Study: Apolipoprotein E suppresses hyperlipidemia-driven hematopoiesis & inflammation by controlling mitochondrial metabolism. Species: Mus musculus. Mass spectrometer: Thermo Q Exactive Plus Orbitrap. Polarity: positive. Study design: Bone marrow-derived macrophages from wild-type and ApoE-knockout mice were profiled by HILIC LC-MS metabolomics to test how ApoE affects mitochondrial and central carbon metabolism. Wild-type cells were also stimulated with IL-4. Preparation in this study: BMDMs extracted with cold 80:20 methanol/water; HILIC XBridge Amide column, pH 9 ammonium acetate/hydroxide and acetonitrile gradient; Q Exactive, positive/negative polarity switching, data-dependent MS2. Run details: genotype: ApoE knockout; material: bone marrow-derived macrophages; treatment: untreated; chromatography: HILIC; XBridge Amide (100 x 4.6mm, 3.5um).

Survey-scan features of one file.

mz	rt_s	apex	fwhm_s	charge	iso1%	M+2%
676.0242	350	1.6e5	8	-	-	-
665.8634	350	1.6e5	10	3	107	-
676.2256	350	1.6e5	10	-	-	-
654.3139	350	1.6e5	8	-	-	-
671.9240	350	1.5e5	8	-	-	-
710.1106	350	1.5e5	8	-	-	-
658.8153	350	1.5e5	7	-	-	-
632.0984	350	1.5e5	7	-	-	-
689.4322	350	1.4e5	15	-	-	-
710.0005	350	1.4e5	12	3	86	-
693.7359	350	1.4e5	8	-	-	-
715.0045	350	1.3e5	8	-	-	-
690.8777	350	1.3e5	7	-	-	-
667.6216	350	1.3e5	8	-	-	-
715.1153	350	1.3e5	8	-	-	-
684.9298	350	1.2e5	12	-	-	-
671.3128	350	1.2e5	8	-	-	-
645.6083	350	1.2e5	7	-	-	-
698.1385	350	1.2e5	8	-	-	-
631.9994	350	1.2e5	8	-	-	-
653.9130	350	1.1e5	8	-	-	-
693.8348	350	1.1e5	8	-	-	-
769.2264	350	1.1e5	12	-	-	-
763.6004	350	1.1e5	8	-	-	-
664.4183	350	1.0e5	17	-	-	-
636.7013	350	1.0e5	7	-	-	-
627.6966	350	9.7e4	10	-	-	-
730.5797	350	9.4e4	10	-	-	-
694.0352	350	9.3e4	8	-	-	-
700.1051	350	8.5e4	12	-	-	-
769.4765	350	8.1e4	14	-	-	-
702.4381	350	7.9e4	8	-	-	-
715.4480	350	7.7e4	12	-	-	-
791.2410	350	7.4e4	7	-	-	-
684.7284	350	7.4e4	10	-	-	-
734.6800	350	7.3e4	8	-	-	-
689.2325	350	7.2e4	7	-	-	-
702.7407	350	7.2e4	7	-	-	-
663.3198	350	6.7e4	7	-	-	-
675.4244	350	6.7e4	10	-	-	-
692.4329	350	6.1e4	7	-	-	-
729.4554	350	6.0e4	10	-	-	-
758.2206	350	5.1e4	8	-	-	-
747.3401	350	5.1e4	14	-	-	-
640.9044	352	2.6e5	8	2	52	-
680.4276	352	2.5e5	10	3	95	-
676.1235	352	2.5e5	8	-	-	-
671.8226	352	2.5e5	8	-	-	-
649.6099	352	2.3e5	12	-	-	-
640.8044	352	2.1e5	8	-	-	-
654.0122	352	2.0e5	8	-	-	-
676.3242	352	2.0e5	8	-	-	-
667.2210	352	1.9e5	10	-	-	-
641.0049	352	1.5e5	10	-	-	-
704.9970	352	1.4e5	7	3	169	-
685.2300	352	1.4e5	7	-	-	-
675.9256	352	1.2e5	8	-	-	-
689.3316	352	1.1e5	8	-	-	-
715.2273	352	1.1e5	8	-	-	-
632.4000	352	1.1e5	12	-	-	-
662.7170	352	1.0e5	8	-	-	-
685.1310	352	9.6e4	10	-	-	-
641.2045	352	9.6e4	8	-	-	-
671.5226	352	8.9e4	8	-	-	-
780.2318	352	8.9e4	7	-	-	-
698.0376	352	8.6e4	7	-	-	-
706.9425	352	7.9e4	10	-	-	-
631.7315	352	7.5e4	12	-	-	-
711.4461	352	7.3e4	14	-	-	-
646.8543	352	6.8e4	12	-	-	-
648.4100	352	6.7e4	10	-	-	-
769.0999	352	5.6e4	19	-	-	-
758.9185	352	4.7e4	17	-	-	-
160.1332	354	1.1e5	17	-	-	-
650.0106	354	9.0e4	10	-	-	-
752.4704	354	8.2e4	14	-	-	-
265.1646	354	7.3e4	27	-	-	-
200.0343	354	6.1e4	24	-	-	-
184.0568	354	5.7e4	9	-	-	-
693.4326	354	4.5e4	14	-	-	-
252.1092	355	1.1e5	22	-	-	-
61.0399	355	8.3e4	15	-	-	-
742.0414	367	4.6e4	19	-	-	-
771.6836	369	6.7e4	14	-	-	-
767.7552	369	6.3e4	19	-	-	-
526.3141	371	2.5e5	9	-	-	-
750.4679	371	1.4e5	12	-	-	-
758.0777	371	7.8e4	16	-	-	-
735.4614	371	4.9e4	12	-	-	-
759.1158	373	7.4e4	14	-	-	-
287.1463	373	5.5e4	9	-	-	-
744.9121	373	4.3e4	10	-	-	-
788.6827	374	7.8e4	12	-	-	-
749.1483	374	6.8e4	14	-	-	-
747.6615	374	5.1e4	19	-	-	-
765.2924	380	6.0e4	12	-	-	-
766.9772	383	9.0e4	12	2	122	-
766.0821	385	7.0e4	12	-	-	-
120.9661	388	9.2e5	31	-	-	-
104.9922	388	9.1e5	38	-	-	-
